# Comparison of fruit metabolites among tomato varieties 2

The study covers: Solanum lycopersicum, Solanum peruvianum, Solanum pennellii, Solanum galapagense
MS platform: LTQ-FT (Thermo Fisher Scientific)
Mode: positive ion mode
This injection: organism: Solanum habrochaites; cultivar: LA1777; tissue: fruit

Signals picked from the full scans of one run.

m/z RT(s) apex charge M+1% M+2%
557.261 1338 2.7e4 - - -
609.301 1338 9.6e3 - - -
266.233 1340 2.9e4 - - -
1102.705 1340 2.5e4 - - -
381.036 1340 1.9e4 - - -
517.126 1340 1.5e4 - - -
142.098 1342 5.4e4 - - -
353.124 1342 4.9e4 - - -
267.159 1342 3.7e4 - - -
1118.728 1342 3.2e4 1 63 -
743.373 1342 1.1e4 - - -
615.266 1344 4.0e4 - - -
577.287 1344 3.2e4 - - -
429.207 1344 2.2e4 - - -
446.239 1344 2.0e4 - - -
810.900 1344 1.5e4 2 62 -
610.214 1344 9.5e3 - - -
377.042 1346 6.5e4 - - -
378.040 1346 3.6e4 - - -
499.174 1346 3.1e4 - - -
330.133 1348 5.4e4 - - -
611.288 1348 1.9e4 - - -
1123.682 1348 1.6e4 - - -
382.030 1348 1.4e4 - - -
810.436 1348 9.7e3 - - -
489.140 1350 7.4e4 - - -
235.182 1350 3.3e4 - - -
266.233 1350 2.8e4 - - -
224.186 1350 1.4e4 - - -
1103.705 1350 1.1e4 - - -
236.184 1352 5.0e4 - - -
534.238 1352 2.8e4 - - -
481.222 1352 2.6e4 - - -
818.416 1352 8.4e3 - - -
378.046 1352 7.0e3 - - -
274.180 1354 3.9e4 - - -
557.261 1354 3.7e4 - - -
567.209 1354 1.4e4 - - -
592.298 1355 6.6e4 - - -
396.202 1355 3.8e4 - - -
395.207 1355 3.3e4 - - -
233.154 1355 2.0e4 - - -
541.282 1355 1.5e4 - - -
431.229 1357 5.9e4 - - -
1018.423 1357 3.9e4 1 47 -
1294.058 1359 3.0e4 - - -
1090.277 1360 6.8e4 - - -
1233.055 1360 6.0e4 - - -
1192.225 1360 4.6e4 - - -
1089.793 1362 8.1e4 - - -
539.614 1362 3.4e4 - - -
1089.838 1362 2.9e4 - - -
1090.085 1362 2.8e4 - - -
1089.413 1364 6.6e4 - - -
1089.546 1364 4.8e4 2 173 -
359.748 1364 3.6e4 - - -
1197.552 1364 3.3e4 - - -
1089.292 1364 2.7e4 - - -
539.625 1364 2.4e4 - - -
1089.361 1364 1.8e4 - - -
575.280 1366 4.0e4 - - -
535.111 1369 7.6e4 - - -
429.213 1369 4.4e4 - - -
224.186 1369 1.4e4 - - -
142.098 1371 7.6e4 - - -
415.234 1371 3.6e4 - - -
577.288 1371 3.6e4 - - -
1103.953 1373 5.2e4 - - -
1103.703 1373 3.6e4 2 115 -
415.158 1373 2.5e4 - - -
1103.778 1373 1.1e4 - - -
610.212 1373 1.0e4 - - -
457.208 1375 4.1e4 - - -
589.250 1375 3.5e4 - - -
1104.456 1375 2.9e4 - - -
381.036 1375 2.1e4 - - -
1064.531 1375 1.7e4 - - -
359.750 1375 1.3e4 - - -
737.325 1377 7.0e4 1 35 -
377.042 1377 5.9e4 - - -
620.239 1379 2.8e4 - - -
557.260 1381 7.1e4 1 21 -
519.150 1381 6.8e4 1 25 -
499.218 1381 5.1e4 - - -
501.234 1381 3.5e4 - - -
382.030 1381 1.4e4 - - -
565.120 1382 6.8e4 - - -
266.233 1382 3.3e4 - - -
661.272 1382 2.6e4 - - -
653.339 1382 2.6e4 - - -
294.264 1382 1.1e4 - - -
239.212 1385 1.8e4 - - -
207.159 1385 1.3e4 - - -
378.032 1387 5.7e4 - - -
249.206 1387 3.4e4 - - -
408.129 1387 1.8e4 - - -
1160.573 1387 1.2e4 - - -
1160.035 1388 7.8e4 - - -
142.098 1388 6.5e4 - - -
491.156 1388 6.4e4 - - -
